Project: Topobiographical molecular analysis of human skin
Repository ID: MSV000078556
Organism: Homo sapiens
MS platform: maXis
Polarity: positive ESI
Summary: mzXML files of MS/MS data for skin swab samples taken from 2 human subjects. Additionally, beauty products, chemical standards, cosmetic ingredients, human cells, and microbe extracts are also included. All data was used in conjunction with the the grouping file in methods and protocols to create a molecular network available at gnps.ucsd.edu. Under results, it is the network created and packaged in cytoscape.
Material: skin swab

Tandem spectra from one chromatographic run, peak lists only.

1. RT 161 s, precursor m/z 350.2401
120.082 210
129.103 71
157.133 346
166.086 306
183.079 79
185.127 999
186.130 139
237.122 807
238.123 112
305.185 75

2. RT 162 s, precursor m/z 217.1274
101.059 199
111.044 366
129.053 181
133.100 185
155.070 782
160.993 140
173.080 999
174.082 117
185.078 136
197.115 203

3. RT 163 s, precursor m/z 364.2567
135.077 394
173.129 959
201.126 486
202.127 526
219.149 999
243.098 605
253.118 565
293.172 368
327.158 368
355.256 394

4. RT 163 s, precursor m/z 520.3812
133.086 128
177.112 164
219.101 56
221.139 92
265.166 46
353.215 42
415.250 51
459.281 71
503.305 999
504.308 290

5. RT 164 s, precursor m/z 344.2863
105.034 487
163.075 858
181.049 209
183.150 308
185.165 830
199.180 306
213.159 999
214.161 164
231.170 166
245.186 534

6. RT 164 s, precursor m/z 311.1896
120.081 999
151.035 369
160.081 452
198.032 369
211.132 369
277.123 493
293.151 657
294.154 520
309.133 972
309.165 479

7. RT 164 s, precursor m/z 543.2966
110.074 57
151.038 57
181.051 164
197.051 66
271.130 58
337.103 90
343.103 95
371.105 88
386.694 60
541.263 999

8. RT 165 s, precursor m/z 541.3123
181.045 632
240.136 485
281.132 441
337.106 632
338.103 500
367.235 500
480.479 588
507.489 999
519.461 544
536.805 455

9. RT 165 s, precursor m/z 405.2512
113.071 257
120.079 231
146.059 228
159.091 157
188.071 373
199.141 135
201.123 280
205.097 498
206.101 276
292.128 999

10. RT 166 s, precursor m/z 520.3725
133.086 258
175.097 48
177.111 164
219.109 48
221.133 47
267.152 59
309.193 46
503.305 999
504.310 332
505.313 95

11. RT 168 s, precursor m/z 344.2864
105.033 194
132.101 63
163.076 489
181.049 773
185.165 999
186.167 102
213.160 761
214.164 82
231.169 155
325.093 108

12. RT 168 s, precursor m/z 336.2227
120.082 999
138.091 294
143.120 400
150.064 505
170.071 284
189.119 410
205.097 862
206.100 515
259.136 284
279.161 379

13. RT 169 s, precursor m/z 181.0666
94.039 338
102.024 323
111.082 353
112.086 338
123.005 353
139.079 397
144.051 397
153.057 999
162.090 367
171.065 456

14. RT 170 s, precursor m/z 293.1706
145.016 356
174.070 475
183.080 270
189.042 421
207.053 292
210.115 248
232.128 367
233.070 999
277.096 443
285.160 729

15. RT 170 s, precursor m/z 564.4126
133.086 204
177.112 206
221.138 91
265.163 75
309.190 42
353.215 60
503.306 47
547.332 999
548.336 277
549.337 73

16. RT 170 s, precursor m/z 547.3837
133.086 999
134.088 138
177.112 813
221.138 427
265.164 206
283.172 109
309.189 110
337.108 84
441.277 88
459.282 162

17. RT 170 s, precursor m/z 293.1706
144.076 340
188.102 549
189.043 439
199.136 351
233.067 505
251.081 428
253.087 296
277.121 428
285.157 999
291.119 439

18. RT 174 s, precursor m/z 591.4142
133.086 999
134.090 70
175.095 77
177.112 567
221.138 294
265.165 189
309.190 179
353.217 137
397.243 79
547.333 102

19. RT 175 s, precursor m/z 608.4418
133.085 201
177.112 177
221.137 135
265.162 60
309.187 89
441.263 40
503.305 64
591.357 999
592.361 293
593.364 103

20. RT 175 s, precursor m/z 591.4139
133.086 999
134.089 192
175.098 179
177.110 930
178.114 195
221.136 468
265.163 543
309.188 192
353.219 182
547.333 210

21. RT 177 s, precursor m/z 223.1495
105.073 434
160.079 342
163.133 999
180.094 342
205.095 394
207.135 368
211.104 342
212.165 394
214.085 644
214.119 565

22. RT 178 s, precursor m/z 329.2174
133.085 684
144.077 383
166.089 552
177.112 502
188.104 550
199.125 391
210.118 637
221.138 381
318.195 999
318.699 660

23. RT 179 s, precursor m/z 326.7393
133.086 246
163.132 770
166.090 172
177.112 200
188.103 195
199.126 195
221.136 338
232.127 151
318.196 999
318.698 268

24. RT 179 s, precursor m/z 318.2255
124.079 172
133.085 902
146.093 187
155.099 411
177.112 999
199.127 421
221.138 503
265.163 202
296.683 135
309.191 187

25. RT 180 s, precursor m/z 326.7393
133.086 253
163.132 517
188.103 233
221.137 253
232.134 245
275.105 260
291.101 330
309.114 377
311.127 999
318.195 673

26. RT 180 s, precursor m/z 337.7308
188.103 169
189.039 132
207.050 138
210.114 159
232.130 206
293.087 135
318.198 155
329.188 999
329.687 354
336.194 152

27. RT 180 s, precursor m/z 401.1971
167.071 538
208.051 226
217.086 854
218.089 232
219.079 232
247.089 244
330.107 999
331.115 517
351.121 433
383.148 835

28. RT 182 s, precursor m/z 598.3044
167.070 281
173.058 343
190.059 210
205.086 327
206.084 133
217.084 194
235.094 391
265.108 999
266.111 191
401.160 435

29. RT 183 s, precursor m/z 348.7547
133.085 292
155.099 132
166.091 137
177.112 238
185.115 227
199.127 155
221.139 317
243.149 122
340.208 999
340.710 340

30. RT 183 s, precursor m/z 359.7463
105.035 211
133.085 320
155.099 192
163.074 448
227.174 178
340.211 476
340.711 292
348.721 274
351.200 999
351.700 519
